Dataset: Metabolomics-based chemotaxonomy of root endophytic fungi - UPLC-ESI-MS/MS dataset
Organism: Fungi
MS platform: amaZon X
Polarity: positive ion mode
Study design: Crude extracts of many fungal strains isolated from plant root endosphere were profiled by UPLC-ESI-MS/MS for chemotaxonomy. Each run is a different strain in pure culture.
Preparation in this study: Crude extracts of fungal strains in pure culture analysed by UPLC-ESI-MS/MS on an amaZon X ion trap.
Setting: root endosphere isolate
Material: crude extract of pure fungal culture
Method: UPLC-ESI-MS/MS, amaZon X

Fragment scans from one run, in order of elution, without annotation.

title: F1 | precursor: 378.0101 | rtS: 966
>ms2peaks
155.0641,107
157.0747,405
159.1095,695
171.1160,680
173.0795,122
183.0913,169
185.1188,214
197.0488,386
199.1173,218
209.0847,112
211.0845,123
213.1268,122
225.1003,168
227.1653,106
237.1005,126
239.1613,145
251.1190,372
252.1462,149
253.1127,501
254.1673,108
269.1668,121
283.2333,223
293.1636,999
294.1874,124
295.2123,208
297.2252,155
307.2381,183
309.2545,316

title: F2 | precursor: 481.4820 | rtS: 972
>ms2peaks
239.0950,79
283.1377,150
296.2598,52
297.3487,73
324.2737,37
325.1686,249
326.2737,32
352.2783,31
355.2055,999
356.1999,220
357.2114,28
366.4057,30
367.3291,25
404.3543,98
405.3551,50
410.3443,98
420.2379,26
435.3146,26
436.3794,58
448.3763,59
450.3295,27
451.3075,26
452.3481,67
453.2680,105
461.4184,40
462.4003,116
463.3998,60
464.4391,60

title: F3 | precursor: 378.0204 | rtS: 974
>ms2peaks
142.0783,185
143.0831,140
155.0629,179
157.0980,755
159.0793,591
169.0928,135
171.0939,999
183.1411,224
185.1189,256
197.0593,623
199.0930,216
211.1689,184
225.1859,193
227.1187,233
237.0936,128
251.1151,766
252.1712,235
253.1690,961
255.2453,132
269.2255,130
279.2124,244
281.1302,127
283.1546,155
293.1598,959
294.1238,216
295.2178,123
297.2627,137
307.1523,404

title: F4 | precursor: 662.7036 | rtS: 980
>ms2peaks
218.1039,107
219.1049,21
236.0953,29
322.1345,13
336.1522,781
337.1478,168
338.1364,38
354.1205,91
355.1330,10
407.3118,26
449.2248,301
450.2340,70
451.2720,19
467.2769,17
477.2776,14
478.1799,11
489.3669,10
543.3488,12
549.2644,999
550.2709,244
551.2775,68
552.2366,12
562.1364,12
618.3618,13

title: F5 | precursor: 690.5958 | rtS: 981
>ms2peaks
210.1033,40
218.0841,63
232.1155,153
233.0743,25
250.1998,67
336.1602,545
337.1475,111
350.1509,999
351.1418,201
352.1713,38
354.1846,61
368.1827,123
377.2368,37
407.1815,53
463.2233,225
464.2538,91
477.2613,156
478.2158,25
517.4342,62
563.2545,987
564.2910,297
565.2485,49
577.2815,562
578.2933,150
643.3697,29
646.3754,37
647.3510,40
673.3615,33

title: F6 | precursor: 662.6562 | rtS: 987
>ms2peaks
196.1793,20
218.1031,122
219.1107,11
236.1138,23
336.1404,826
337.1545,178
338.0981,34
354.1507,61
355.2254,15
449.2105,327
450.2253,91
467.3276,25
535.2175,14
549.2645,999
550.2788,250
551.2501,42

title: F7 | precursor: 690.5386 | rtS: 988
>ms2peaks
218.0714,78
232.0971,188
236.0912,41
250.0340,34
267.7069,20
336.1646,466
337.0975,64
338.1576,34
350.1700,925
351.1054,256
352.1758,33
354.1518,70
368.2015,101
369.1423,36
463.2441,220
464.2423,33
477.2555,127
478.3586,34
479.2717,32
481.2376,24
517.3209,73
563.2625,999
564.2734,209
565.3359,41
577.2861,482
578.2747,110
643.2065,25
646.3978,26

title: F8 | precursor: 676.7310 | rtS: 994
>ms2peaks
218.1020,117
232.0690,45
233.0526,21
236.1317,31
336.1464,884
337.1562,165
338.2415,24
350.1837,396
351.1564,92
352.1446,31
354.1498,82
355.1129,22
368.1438,42
369.1966,17
449.2133,108
463.2555,349
464.2931,56
465.2597,29
481.2095,22
482.3757,21
549.2768,482
550.2507,147
551.1969,20
563.2744,999
564.2841,263
565.2814,71
631.3762,32
657.3332,31

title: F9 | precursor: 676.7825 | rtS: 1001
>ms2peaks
196.1852,19
218.0767,116
232.1109,82
233.1784,23
236.1232,29
336.1255,823
337.1989,188
338.2274,48
350.1533,464
351.1553,114
352.2724,36
354.1314,110
355.1448,20
368.1471,53
449.2406,207
450.1940,29
463.2179,328
464.2568,71
481.2516,48
549.2721,460
550.2028,83
550.3449,17
551.3316,24
562.3703,21
563.2762,999
564.2373,222
565.3309,46
632.2891,38

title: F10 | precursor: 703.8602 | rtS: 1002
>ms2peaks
232.0767,91
263.1145,265
350.1469,629
351.0636,86
367.9297,40
368.1797,45
419.1582,729
420.0621,120
477.2271,155
529.2575,56
566.8096,40
569.3781,999
570.2618,285
577.2716,538
578.2231,101
590.1985,38
590.4948,50
635.3647,114
636.4892,74
646.2719,41
655.2856,65
656.3655,137
684.3059,40
685.9618,47
686.4983,38
691.9911,115
693.4595,43
701.4850,45

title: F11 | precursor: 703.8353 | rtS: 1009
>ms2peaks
210.0221,36
232.0837,139
250.1593,35
276.2419,23
309.0536,21
350.1902,999
351.1850,150
368.2307,34
394.0845,22
419.1144,141
477.2433,168
478.2105,36
513.2407,29
562.4127,26
569.3317,187
570.3334,107
577.2424,540
578.2225,110
590.3649,29
591.1803,22
617.3522,26
631.4282,27
635.4623,45
641.5982,21
655.1516,22
656.2968,218
657.3692,84
701.5475,22

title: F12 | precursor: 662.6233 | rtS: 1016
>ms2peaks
196.1272,12
218.1167,103
219.0871,20
236.1062,31
336.1511,838
337.1774,145
338.1877,42
354.1170,78
355.2319,18
449.2145,337
450.2647,61
467.2379,22
489.4050,17
496.3009,11
549.2537,999
550.2650,220
551.3036,51

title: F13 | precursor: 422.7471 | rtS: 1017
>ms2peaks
120.0704,20
134.1263,159
135.1100,12
148.1020,139
149.1024,12
162.0518,21
195.0692,39
224.1288,12
239.1239,15
251.2182,12
296.2860,70
297.0880,15
308.2475,14
309.2406,15
322.2578,95
323.2751,22
336.2386,999
337.2691,375
338.2477,43
350.2644,138
351.2151,54
352.1898,24
364.3745,26
365.2420,28
377.1956,67
378.1967,14
394.3393,15
412.0830,12

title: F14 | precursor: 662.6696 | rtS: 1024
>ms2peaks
218.0598,98
236.1090,37
254.0380,14
336.1317,955
337.1890,185
338.1500,27
354.1217,87
355.0866,24
405.1850,10
449.2187,298
450.2411,79
467.2382,15
477.2430,19
481.2764,16
535.2898,12
549.2548,999
550.2562,245
551.2589,42
602.3031,11
644.5505,12

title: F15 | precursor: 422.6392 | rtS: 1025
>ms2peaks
120.0544,11
134.0514,121
135.1531,10
148.0829,94
162.1385,23
195.0631,54
196.1590,14
220.0844,13
238.0926,12
239.1192,21
296.2287,50
322.2272,136
323.2065,25
324.3336,11
336.2742,999
337.2695,309
338.3665,41
350.2389,86
351.1862,63
352.2886,17
364.3590,45
365.2459,12
377.3111,77
378.2501,20
379.2639,12
392.2512,11
406.2856,14

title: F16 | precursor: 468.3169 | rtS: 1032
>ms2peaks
199.0057,136
239.1422,486
283.1564,328
296.2986,358
308.3304,467
309.3356,173
324.2958,242
336.2422,226
338.3340,290
352.3258,266
354.3382,175
355.0476,345
364.3915,163
366.3452,452
380.3887,999
381.3718,264
382.3556,195
408.4152,147
410.3130,470
421.2093,202
422.3579,422
426.3839,311
431.8059,168
432.7827,200
434.3707,348
438.4634,299
450.4366,361
451.2088,146

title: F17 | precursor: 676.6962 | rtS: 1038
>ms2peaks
218.0823,113
219.1333,14
232.1095,67
233.2222,16
236.0848,25
250.1098,35
336.1486,819
337.1431,156
338.1143,41
350.1628,439
351.2304,123
352.1152,17
354.1723,84
368.1583,82
449.2755,125
450.2204,39
463.2570,248
464.2563,77
465.1383,13
467.2490,19
481.2837,33
549.2633,523
550.2738,113
563.2699,999
564.2578,233
565.2719,41
632.3162,22
657.3331,25

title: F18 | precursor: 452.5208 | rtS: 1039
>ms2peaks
128.0902,26
134.1572,20
156.0508,147
184.0725,42
190.1377,17
239.1762,25
296.3433,121
297.2606,38
322.2427,49
323.2972,25
324.2652,44
338.2513,21
350.3336,281
351.3235,98
352.4221,27
364.2919,27
378.2706,20
380.3501,112
381.3494,61
382.3653,15
406.4186,225
407.3289,46
416.4188,21
424.3752,20
434.4007,999
435.4204,318
436.3906,41
450.3632,25

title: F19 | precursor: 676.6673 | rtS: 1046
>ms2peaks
218.1320,113
232.0945,103
236.1577,58
254.0670,17
336.1441,990
337.1490,167
350.1579,405
351.1579,102
352.1857,35
354.1631,65
355.1498,15
368.1841,50
369.1688,18
449.2714,170
450.1915,28
451.2545,15
463.2440,321
464.2540,59
481.2281,32
482.3828,22
549.2830,515
550.3028,110
551.1966,17
563.2941,999
564.2687,249
565.2510,60
631.2647,41
657.3652,25

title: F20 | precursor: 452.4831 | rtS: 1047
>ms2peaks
156.0917,109
176.9931,47
184.1595,53
190.1047,179
239.0531,239
240.0814,63
283.0330,52
296.3387,232
297.3474,54
310.3829,72
312.3320,343
313.3725,145
322.2124,95
323.1874,77
326.1936,58
338.2639,81
350.2958,211
351.3299,51
380.3714,322
381.3103,55
406.4328,109
407.2475,79
408.3531,83
424.3773,47
434.4023,999
434.9058,51
435.4239,300
450.4251,117

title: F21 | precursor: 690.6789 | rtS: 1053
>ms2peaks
218.1193,80
232.1033,177
233.0987,57
250.1058,62
336.1603,477
337.1639,87
338.1374,26
350.1658,936
351.1203,247
352.2022,50
354.2713,43
368.1556,107
369.2065,26
463.2435,321
464.2809,58
477.2658,113
478.2502,38
481.2393,31
563.2685,999
564.2477,228
577.2960,630
578.3160,145
579.3099,29
646.3022,29
648.4858,29
671.4091,94
672.4258,80
673.4655,26

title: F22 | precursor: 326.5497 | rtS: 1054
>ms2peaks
111.0802,16
125.9938,10
146.9907,15
175.1805,11
184.2124,33
185.1538,12
186.1678,999
188.8139,24
195.1468,16
225.2077,26
228.1468,23
240.0844,14
263.0876,14
265.0412,17
268.1157,25
269.0278,23
282.1806,22
282.3436,12
284.2372,17
285.1787,16
293.1144,19
294.9609,18
297.1778,20
307.1718,21
308.2405,22
309.2293,15
310.2020,14
311.0659,15

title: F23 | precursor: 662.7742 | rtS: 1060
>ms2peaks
218.1219,131
219.0790,20
236.0678,58
237.0105,10
322.1825,19
336.1394,926
337.1861,209
338.2119,34
354.1917,99
355.1822,16
405.1975,18
449.2478,367
450.2889,93
451.1760,18
467.2465,26
477.2159,17
489.2909,29
495.2332,12
549.2603,999
550.2349,273
551.2277,71
552.2486,16
607.2982,26
615.2205,12
617.3711,15
618.2609,12
619.3179,11
645.4731,27

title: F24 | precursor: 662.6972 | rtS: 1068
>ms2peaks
196.0867,27
218.0764,97
235.9553,16
236.1672,22
292.1913,13
336.1497,902
337.1713,176
338.1884,22
354.1716,81
449.2222,364
450.2296,63
451.2440,33
463.3185,18
467.2601,27
489.3978,30
490.4711,16
495.2260,25
496.1941,12
499.7723,10
549.2809,999
550.2262,215
551.3314,76
552.3330,21
587.8978,13
607.3246,26
608.2683,11
618.3386,19
643.4164,12

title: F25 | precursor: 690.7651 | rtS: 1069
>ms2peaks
218.1423,55
232.0979,150
233.1522,35
236.1142,29
250.1173,44
336.1315,451
337.1437,90
350.1828,875
351.1626,237
352.2104,39
354.1920,48
368.2119,99
405.2310,28
463.2427,318
464.1982,83
477.3181,94
478.2975,37
538.7440,32
549.4802,83
563.2680,999
564.2753,200
577.2927,594
578.2678,133
579.2139,40
646.3632,40
671.2748,41
672.5775,38
673.3654,34

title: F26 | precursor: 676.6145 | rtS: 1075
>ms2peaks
218.1130,120
232.0876,69
236.0849,37
336.1484,650
337.1208,120
338.0721,25
350.1665,345
351.1663,106
352.0713,30
354.1455,80
368.1159,43
449.2346,89
450.2323,30
463.2387,169
464.1998,36
549.2404,425
550.2965,85
563.2786,999
564.2581,210
596.3403,26
631.3638,100
632.3038,29
639.3788,32
652.7109,24
657.3351,78
658.4144,44
659.4694,34
668.2826,23

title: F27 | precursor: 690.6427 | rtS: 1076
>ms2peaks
232.0688,140
233.1520,33
236.0047,29
336.1490,339
337.1184,70
350.2018,999
351.1515,157
351.9758,44
354.1179,59
368.2067,68
407.2645,30
463.2878,222
464.1803,58
477.2704,109
507.2621,29
549.4427,67
559.4811,38
563.3083,796
564.2729,226
567.2291,33
577.2881,575
578.2619,84
599.4009,34
652.2513,33
655.2585,35
671.3164,38
672.4722,49
673.4830,28

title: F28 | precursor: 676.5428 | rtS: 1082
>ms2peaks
218.0690,86
232.0681,64
336.1438,898
337.1931,226
350.1796,562
351.1332,152
352.2261,33
354.1852,131
368.2376,65
449.2076,116
463.2619,344
464.2396,76
535.3132,66
549.2522,550
550.2955,134
551.2257,33
555.3770,84
563.2615,999
564.2826,300
565.2740,70
629.2271,33
631.2941,147
632.3880,50
647.4333,43
654.9435,35
657.3108,134
658.3529,47
658.6809,50

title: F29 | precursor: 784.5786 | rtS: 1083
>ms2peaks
337.2323,307
405.6780,442
501.2890,590
502.3405,999
505.4862,287
527.3624,462
529.2395,459
575.0865,380
601.4966,449
627.2532,433
674.6155,286
683.3995,313
707.7076,323
713.3030,314
721.5234,405
722.1984,586
722.6927,421
733.3655,313
750.9907,368
752.4300,297
758.7964,355
760.2585,472
761.0327,450
764.5322,384
765.5276,405
766.3555,286
773.4302,359
774.7845,345

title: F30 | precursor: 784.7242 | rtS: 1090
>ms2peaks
471.2710,428
489.2630,495
502.3871,482
503.1777,317
525.4047,410
598.5137,923
599.4569,999
626.4179,373
643.4269,516
708.4157,322
721.4213,360
737.4029,325
761.5428,489
762.1219,406
763.4460,374
764.0750,546
764.7061,369
765.3805,768
766.7621,458
774.9128,349
775.7150,547
777.3497,416
778.5311,396
779.2614,320
779.5190,329
779.8538,358
780.6202,461
782.5555,465

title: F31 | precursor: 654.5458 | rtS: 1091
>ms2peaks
196.1137,999
197.1613,88
200.1462,102
210.1171,811
211.1418,93
214.1013,388
215.1336,84
228.1224,262
310.2982,60
314.1028,107
414.3051,61
427.1558,119
441.2712,247
445.0032,58
459.1481,91
527.2649,177
541.3638,319
542.2673,105
553.6175,62
569.4308,67
609.2423,88
611.4332,67
626.3093,172
630.8209,64
634.7722,134
635.5269,85
636.8082,73
637.3552,85

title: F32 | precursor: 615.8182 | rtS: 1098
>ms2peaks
332.1369,56
333.1612,89
335.3481,55
337.2709,176
393.2590,60
415.2785,66
435.4010,70
463.3013,68
485.3306,54
503.3827,63
505.3707,148
517.3705,138
518.3987,55
523.4288,146
524.3827,105
525.5324,56
541.4742,178
542.4198,67
543.3348,65
545.3517,76
580.5842,60
593.3625,64
595.8118,102
596.4175,72
597.4390,999
598.4292,342
599.4996,91
607.3591,57

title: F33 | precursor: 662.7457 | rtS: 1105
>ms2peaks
218.0891,132
219.1670,26
236.1207,49
336.1512,931
337.2115,203
338.2585,34
354.1927,123
405.1412,23
449.2421,324
450.1976,50
495.2273,132
496.3449,23
549.2595,999
550.2471,260
551.2440,380
552.2958,91
555.1669,21
562.2299,23
563.3901,24
607.3101,256
608.2810,39
619.6063,28
639.6101,22
640.3213,23
642.5544,21
643.3583,33
645.0151,37
654.4269,29

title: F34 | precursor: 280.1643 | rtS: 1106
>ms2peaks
109.0790,32
120.1038,40
124.0487,22
135.1415,21
136.0347,21
147.1206,22
148.0422,71
149.0318,22
150.0487,44
153.0479,123
154.0061,27
164.1003,24
165.0523,22
166.0447,20
177.9660,57
180.0502,999
181.0449,64
182.0406,149
184.9943,21
220.1507,21
224.0270,20
230.0295,68
248.0819,100
249.0292,34
252.1763,41
261.1981,28
262.0678,69
276.9217,29

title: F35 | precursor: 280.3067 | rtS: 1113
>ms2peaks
120.0359,40
121.0836,14
124.0563,23
148.0445,45
149.0217,17
150.0303,22
153.0507,121
154.0587,25
161.0648,19
164.1178,14
168.0099,20
176.0184,18
179.1430,17
180.0385,999
182.0511,132
183.8559,19
202.0518,16
220.0889,16
230.0949,37
243.1268,16
248.0516,44
249.0580,37
252.0748,53
261.1297,15
262.0994,46
276.0249,49
276.9862,22
277.7587,18

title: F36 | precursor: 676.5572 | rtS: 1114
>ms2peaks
218.0772,111
232.1136,66
336.1490,736
337.1442,220
338.1124,46
350.1758,396
351.1440,93
354.1730,93
368.1319,43
449.2547,136
463.2752,265
464.2390,39
549.2843,487
550.3180,69
563.2865,999
564.2909,251
565.2377,37
576.4366,69
585.3658,43
631.2988,112
632.2966,72
633.2968,51
635.5682,37
654.2606,54
656.9345,41
657.3176,122
658.2582,55
668.4159,51

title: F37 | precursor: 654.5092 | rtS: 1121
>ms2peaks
196.1518,999
200.0633,108
210.1155,980
211.1433,143
214.1129,647
215.0532,95
228.1708,401
314.1077,102
427.2339,248
441.2663,351
527.2493,481
528.2009,151
541.2770,706
542.3167,129
552.7252,172
553.7378,114
609.5319,107
617.0854,99
625.5063,84
626.3499,195
629.8839,113
631.3235,104
635.4106,125
636.7402,97
637.3034,104
640.3026,114
643.8629,92
651.8253,91

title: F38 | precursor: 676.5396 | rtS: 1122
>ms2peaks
218.1803,91
232.1127,63
236.0712,63
334.1961,57
336.1606,907
337.1090,185
350.1713,588
351.1723,69
354.1125,107
361.8553,48
368.1129,47
449.2327,108
463.2429,307
464.2381,128
549.2902,466
550.2823,166
563.2898,999
564.2977,249
585.3381,52
611.8985,40
615.0643,49
615.4745,46
629.3261,49
631.3557,241
634.9980,52
657.3445,189
658.3528,94
668.3445,117

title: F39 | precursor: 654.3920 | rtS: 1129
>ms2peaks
186.0728,104
196.0588,685
197.0999,64
210.1103,999
214.1055,539
215.1567,83
228.1461,237
427.2404,97
441.2883,279
442.2670,56
524.2559,63
527.2958,169
528.2747,93
541.3417,265
542.2075,137
552.7347,345
553.7573,169
573.8018,71
575.8533,70
606.8724,155
626.2865,229
629.6482,105
631.8494,90
632.5364,90
635.9062,99
638.3656,105
639.2553,72
642.5035,57

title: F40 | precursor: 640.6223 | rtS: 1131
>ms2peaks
186.0544,69
196.1123,999
197.1610,88
214.1294,669
215.0794,63
310.1951,58
314.0851,78
345.2136,44
414.0880,45
427.2607,283
428.2613,66
445.2325,65
511.0193,62
527.2416,445
528.2078,72
529.2164,56
548.8820,62
549.9658,87
552.9748,50
593.7104,71
594.1240,94
594.9594,57
609.2820,78
612.3366,256
613.2892,113
616.5869,90
620.7430,83
623.3235,61

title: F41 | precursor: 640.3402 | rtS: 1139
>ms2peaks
196.1070,999
197.0405,67
214.1127,611
310.1441,72
314.1802,141
315.1419,42
427.2366,301
428.3463,63
513.0360,94
527.2676,519
528.2803,99
548.9058,74
550.0154,41
592.3264,50
593.6976,43
594.9224,43
599.5823,46
611.6890,54
612.2163,157
612.3772,71
613.4175,54
615.7577,43
617.2858,42
620.2843,76
621.1793,60
622.0688,63
622.8257,63
629.2562,42

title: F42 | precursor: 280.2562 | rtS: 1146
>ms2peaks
109.0104,12
120.0550,32
123.0919,14
125.1324,12
148.0072,56
149.0452,22
149.9957,17
153.0334,130
154.0102,35
162.0521,11
165.9663,14
178.0734,12
179.0581,17
180.0426,999
181.0078,72
182.0004,117
184.0340,16
207.1175,14
230.0454,23
231.0603,18
238.1304,11
243.0959,14
245.2417,21
248.1426,35
249.0301,23
252.1065,38
261.1397,19
263.1346,17

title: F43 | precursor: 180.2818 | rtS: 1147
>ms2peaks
120.1146,58
123.0487,64
147.9375,233
148.9591,85
149.9906,73
153.0717,490
158.9934,31
159.9503,999
160.9309,376
161.9070,472
162.9910,98
177.9245,27

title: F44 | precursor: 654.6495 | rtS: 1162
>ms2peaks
196.0995,929
197.0889,59
210.1169,999
211.0991,103
214.0869,529
215.0792,66
228.0744,163
228.2025,50
282.1971,44
314.0424,41
414.1800,36
427.2648,128
441.2729,256
442.1631,81
445.2659,34
527.2505,300
527.9835,39
529.2858,55
540.9026,35
541.2932,416
542.0894,49
542.3193,55
553.6685,36
578.3972,34
579.7875,47
626.3430,157
627.3021,65
632.2115,38

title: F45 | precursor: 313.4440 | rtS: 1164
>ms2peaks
111.1492,89
123.0489,490
150.1473,200
169.0531,93
177.1326,97
183.0532,132
185.0841,84
187.1470,94
220.1573,134
221.2032,96
225.1155,87
239.1565,261
257.1123,465
276.2990,86
283.8042,93
284.9608,86
285.2424,156
288.8355,85
291.7601,126
293.8946,172
294.3625,97
295.2469,132
296.2542,999
301.7092,143
